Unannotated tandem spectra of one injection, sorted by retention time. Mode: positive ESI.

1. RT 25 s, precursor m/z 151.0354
mz | 82.0165 | 86.9927 | 87.9944 | 96.9885 | 105.0032 | 106.0047 | 110.0085 | 123.0144 | 128.0189 | 146.0303
I(rel) | 154 | 999 | 168 | 176 | 738 | 170 | 319 | 217 | 304 | 200

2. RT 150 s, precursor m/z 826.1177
mz | 146.0611 | 188.0711 | 189.0749 | 205.0978 | 622.0287 | 623.0319
I(rel) | 23 | 401 | 60 | 161 | 999 | 166

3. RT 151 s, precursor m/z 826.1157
mz | 188.0710 | 189.0744 | 205.0970 | 206.1012 | 622.0287 | 623.0331
I(rel) | 377 | 45 | 118 | 24 | 999 | 164

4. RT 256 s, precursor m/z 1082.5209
mz | 227.1735 | 358.1628 | 449.1870 | 455.2876 | 471.2422 | 520.2253 | 570.3146 | 584.3280 | 683.3965 | 684.4014
I(rel) | 279 | 350 | 449 | 284 | 284 | 303 | 400 | 691 | 999 | 379

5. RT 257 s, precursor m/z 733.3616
mz | 86.0966 | 187.0907 | 229.1553 | 230.1591 | 235.0935 | 243.1350 | 263.0889 | 264.0913 | 376.1727 | 505.2148
I(rel) | 87 | 136 | 999 | 115 | 300 | 130 | 554 | 100 | 254 | 259

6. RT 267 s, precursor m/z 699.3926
mz | 86.0971 | 201.1233 | 229.1186 | 229.1550 | 230.1228 | 230.1590 | 284.1593 | 358.1612 | 359.1655 | 471.2443
I(rel) | 75 | 493 | 539 | 999 | 56 | 121 | 57 | 645 | 105 | 97

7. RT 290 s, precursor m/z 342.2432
mz | 93.0702 | 104.1124 | 184.0736 | 230.1541 | 232.1699 | 258.1507 | 314.2476 | 324.2350 | 326.2125 | 342.2427
I(rel) | 48 | 37 | 115 | 52 | 111 | 80 | 40 | 107 | 49 | 999

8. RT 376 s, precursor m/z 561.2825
mz | 104.1066 | 142.9388 | 144.9335 | 146.9834 | 184.0742 | 505.2335 | 540.2623 | 558.2648 | 559.2675 | 561.2822
I(rel) | 22 | 131 | 12 | 19 | 44 | 60 | 11 | 13 | 46 | 999

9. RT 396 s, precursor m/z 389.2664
mz | 184.0732 | 371.2550 | 372.2643 | 387.2530 | 389.2657
I(rel) | 53 | 158 | 47 | 55 | 999

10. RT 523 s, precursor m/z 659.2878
mz | 109.1016 | 199.1460 | 339.2870 | 340.2911 | 341.2874 | 377.2050 | 505.2313 | 642.4358 | 657.4139 | 659.2874
I(rel) | 33 | 25 | 156 | 114 | 31 | 22 | 33 | 21 | 44 | 999

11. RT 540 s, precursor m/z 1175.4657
mz | 587.2289 | 588.2325 | 589.2444 | 590.2477 | 591.2511
I(rel) | 849 | 338 | 999 | 371 | 66

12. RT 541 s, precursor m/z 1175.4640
mz | 587.2292 | 588.2322 | 589.2433 | 590.2487 | 591.2524
I(rel) | 999 | 407 | 665 | 214 | 50

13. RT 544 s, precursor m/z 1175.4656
mz | 587.2294 | 588.2322 | 589.2430 | 590.2479 | 591.2529
I(rel) | 999 | 403 | 628 | 248 | 46

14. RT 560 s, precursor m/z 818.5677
mz | 98.0975 | 184.0735 | 196.0740 | 197.0772 | 353.2703 | 591.4963 | 592.5000 | 633.4888 | 816.5579 | 818.5676
I(rel) | 51 | 589 | 999 | 53 | 38 | 238 | 90 | 67 | 88 | 107

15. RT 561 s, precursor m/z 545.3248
mz | 184.8910 | 450.2439 | 543.4158 | 545.3218
I(rel) | 34 | 39 | 145 | 999

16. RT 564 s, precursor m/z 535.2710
mz | 435.2513 | 447.2192 | 459.2573 | 489.2357 | 506.2319 | 507.2801 | 508.2754 | 532.2440 | 533.2507 | 535.2700
I(rel) | 51 | 86 | 49 | 33 | 52 | 37 | 34 | 431 | 455 | 999

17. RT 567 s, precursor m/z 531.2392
mz | 441.2106 | 442.2111 | 444.2328 | 456.2320 | 457.2347 | 458.2463 | 459.2537 | 460.2603 | 529.2234 | 531.2385
I(rel) | 32 | 35 | 24 | 129 | 77 | 98 | 61 | 28 | 999 | 934

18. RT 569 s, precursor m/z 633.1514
mz | 252.2708 | 264.2707 | 265.2755 | 282.2771 | 285.0116 | 299.0647 | 301.0620 | 357.0719 | 631.4714 | 633.1497
I(rel) | 39 | 105 | 24 | 29 | 38 | 22 | 39 | 61 | 37 | 999

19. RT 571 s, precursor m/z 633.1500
mz | 223.0642 | 225.0443 | 262.2505 | 264.2685 | 265.2719 | 285.0149 | 331.1053 | 332.1089 | 631.4725 | 633.1506
I(rel) | 27 | 31 | 39 | 98 | 26 | 30 | 59 | 35 | 51 | 999

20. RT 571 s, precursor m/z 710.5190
mz | 184.0736 | 530.4546 | 559.4798 | 707.4576 | 708.4634 | 708.9645 | 710.5170
I(rel) | 149 | 51 | 63 | 108 | 380 | 119 | 999

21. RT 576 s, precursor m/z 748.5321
mz | 184.0730 | 184.8888 | 185.0770 | 226.9526 | 320.2531 | 494.3099 | 745.4680 | 746.4760 | 748.5339
I(rel) | 106 | 7 | 15 | 6 | 10 | 11 | 10 | 7 | 999

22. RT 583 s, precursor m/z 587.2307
mz | 326.3047 | 483.2226 | 511.2163 | 527.2045 | 529.2250 | 543.2435 | 545.2565 | 584.5605 | 585.5652 | 587.2291
I(rel) | 160 | 108 | 175 | 92 | 86 | 116 | 105 | 176 | 110 | 999

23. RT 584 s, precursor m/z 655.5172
mz | 179.1790 | 257.2280 | 264.2699 | 274.2539 | 334.3080 | 512.4830 | 513.4824 | 530.4951 | 531.4954 | 636.6217
I(rel) | 171 | 179 | 135 | 344 | 384 | 665 | 268 | 999 | 391 | 141

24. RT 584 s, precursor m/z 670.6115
mz | 264.2716 | 670.6113
I(rel) | 126 | 999

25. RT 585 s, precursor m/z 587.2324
mz | 326.3036 | 483.2193 | 484.2267 | 511.2203 | 527.2094 | 529.2263 | 543.2366 | 584.5647 | 585.5681 | 587.2281
I(rel) | 130 | 104 | 93 | 122 | 83 | 98 | 125 | 120 | 77 | 999

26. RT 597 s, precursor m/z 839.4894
mz | 184.0743 | 264.2668 | 583.2573 | 584.2592 | 617.5086 | 618.5190 | 670.6176 | 836.6497 | 837.6721 | 839.4932
I(rel) | 171 | 41 | 192 | 48 | 263 | 55 | 65 | 78 | 48 | 999

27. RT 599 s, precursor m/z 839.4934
mz | 184.0733 | 226.9511 | 264.2682 | 583.2480 | 584.2554 | 617.5103 | 618.5192 | 836.6572 | 837.4805 | 839.4940
I(rel) | 114 | 50 | 51 | 101 | 53 | 248 | 58 | 66 | 42 | 999

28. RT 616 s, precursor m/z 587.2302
mz | 90.9762 | 482.2076 | 483.2214 | 511.2131 | 513.2313 | 527.2031 | 528.2101 | 543.2397 | 545.2514 | 587.2293
I(rel) | 100 | 105 | 151 | 169 | 132 | 120 | 89 | 139 | 193 | 999

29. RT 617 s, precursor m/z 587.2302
mz | 80.9487 | 184.8895 | 216.9233 | 483.2161 | 484.2269 | 512.2127 | 527.2073 | 543.2411 | 545.2558 | 587.2303
I(rel) | 84 | 76 | 96 | 103 | 104 | 91 | 125 | 113 | 80 | 999

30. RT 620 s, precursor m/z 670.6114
mz | 226.9536 | 670.6104
I(rel) | 106 | 999

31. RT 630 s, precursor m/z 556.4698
mz | 90.9763 | 158.9646 | 161.1325 | 216.9231 | 226.9529 | 256.2072 | 264.2693 | 284.8130 | 285.8140 | 556.4703
I(rel) | 71 | 110 | 29 | 68 | 70 | 28 | 38 | 36 | 38 | 999

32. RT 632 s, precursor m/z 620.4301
mz | 264.2695 | 265.2719 | 393.9691 | 413.9769 | 455.9853 | 475.9951 | 477.9899 | 540.0061 | 558.0153 | 620.4293
I(rel) | 999 | 113 | 210 | 131 | 130 | 184 | 355 | 646 | 207 | 889

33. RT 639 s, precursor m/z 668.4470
mz | 158.9631 | 200.9506 | 216.9215 | 226.9513 | 311.2977 | 532.4711 | 533.4731 | 534.4799
I(rel) | 114 | 47 | 98 | 97 | 35 | 999 | 330 | 69

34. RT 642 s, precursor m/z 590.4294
mz | 80.9472 | 158.9664 | 483.2267 | 532.4707 | 533.4737 | 534.4777 | 587.2283 | 587.4961 | 587.5517 | 588.2286
I(rel) | 75 | 75 | 55 | 999 | 344 | 80 | 149 | 59 | 98 | 91

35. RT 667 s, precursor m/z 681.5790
mz | 137.0563 | 620.4258 | 681.5799
I(rel) | 59 | 61 | 999

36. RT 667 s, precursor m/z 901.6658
mz | 901.6659
I(rel) | 999

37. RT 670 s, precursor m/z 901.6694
mz | 158.9649 | 226.9521 | 899.5607 | 901.6694
I(rel) | 31 | 40 | 24 | 999

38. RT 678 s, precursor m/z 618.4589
mz | 80.9486 | 158.9676 | 540.0106 | 548.5021 | 558.0219 | 560.5016 | 561.5088 | 562.5132 | 615.5792 | 616.5803
I(rel) | 80 | 42 | 200 | 54 | 51 | 999 | 316 | 52 | 105 | 47

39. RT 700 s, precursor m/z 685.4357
mz | 685.4361
I(rel) | 999

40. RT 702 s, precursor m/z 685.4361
mz | 685.4363
I(rel) | 999

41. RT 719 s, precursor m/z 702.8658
mz | 90.9771 | 158.9629 | 181.0846 | 226.9520 | 227.9576 | 294.9447 | 362.9272 | 430.9187 | 634.4502 | 635.4493
I(rel) | 67 | 281 | 37 | 999 | 56 | 34 | 201 | 59 | 99 | 62

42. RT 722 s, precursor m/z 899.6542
mz | 158.9647 | 216.9222 | 226.9517 | 352.9031 | 430.9119 | 538.2644 | 625.2608 | 899.6542
I(rel) | 60 | 62 | 238 | 36 | 50 | 39 | 63 | 999

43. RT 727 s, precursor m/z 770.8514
mz | 90.9774 | 158.9645 | 216.9208 | 226.9516 | 294.9396 | 362.9268 | 430.9117 | 498.8989 | 634.4393 | 706.6289
I(rel) | 39 | 129 | 28 | 999 | 90 | 197 | 111 | 36 | 49 | 41

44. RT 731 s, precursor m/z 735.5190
mz | 90.9779 | 158.9642 | 200.9553 | 226.9525 | 294.9454 | 362.9241 | 667.5269 | 668.5338 | 669.5320 | 691.5059
I(rel) | 50 | 125 | 25 | 320 | 38 | 28 | 999 | 440 | 94 | 49

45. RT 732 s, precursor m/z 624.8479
mz | 90.9774 | 158.9639 | 216.9223 | 218.9219 | 226.9524 | 477.9898 | 540.0068 | 558.0146 | 622.0295 | 623.0327
I(rel) | 43 | 146 | 193 | 37 | 315 | 45 | 102 | 41 | 999 | 176

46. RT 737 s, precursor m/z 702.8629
mz | 90.9770 | 158.9644 | 184.0750 | 226.9517 | 227.9556 | 294.9397 | 362.9276 | 430.9152 | 634.4427 | 635.4513
I(rel) | 55 | 250 | 46 | 999 | 56 | 35 | 187 | 67 | 133 | 65

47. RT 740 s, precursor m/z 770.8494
mz | 90.9766 | 158.9641 | 184.0730 | 226.9516 | 294.9397 | 362.9258 | 430.9135 | 498.8961 | 634.4436 | 635.4450
I(rel) | 45 | 176 | 57 | 999 | 72 | 341 | 197 | 40 | 90 | 50

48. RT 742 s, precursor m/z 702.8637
mz | 90.9769 | 158.9642 | 226.9520 | 227.9554 | 294.9393 | 362.9263 | 430.9140
I(rel) | 56 | 215 | 999 | 44 | 53 | 164 | 73

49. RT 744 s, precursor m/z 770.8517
mz | 86.0944 | 124.9994 | 158.9662 | 184.0731 | 185.0781 | 226.9490 | 280.8967 | 296.8813 | 767.5773 | 768.5841
I(rel) | 59 | 118 | 51 | 999 | 127 | 92 | 116 | 51 | 51 | 48

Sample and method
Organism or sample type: Kyphosus
Acquired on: maXis
Study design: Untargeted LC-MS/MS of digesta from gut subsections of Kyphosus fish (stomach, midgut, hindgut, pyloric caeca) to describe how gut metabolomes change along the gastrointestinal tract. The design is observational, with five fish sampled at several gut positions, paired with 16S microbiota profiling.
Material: gut digesta
Gut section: midgut 3
Extract: 50% MeOH/H2O
Method: polar C18, ESI positive, DDA, maXis HD
Project: Fishgut Samples from Kona June 2019
Keywords: fish, gut, GI tract, pyloric caecum, stomach
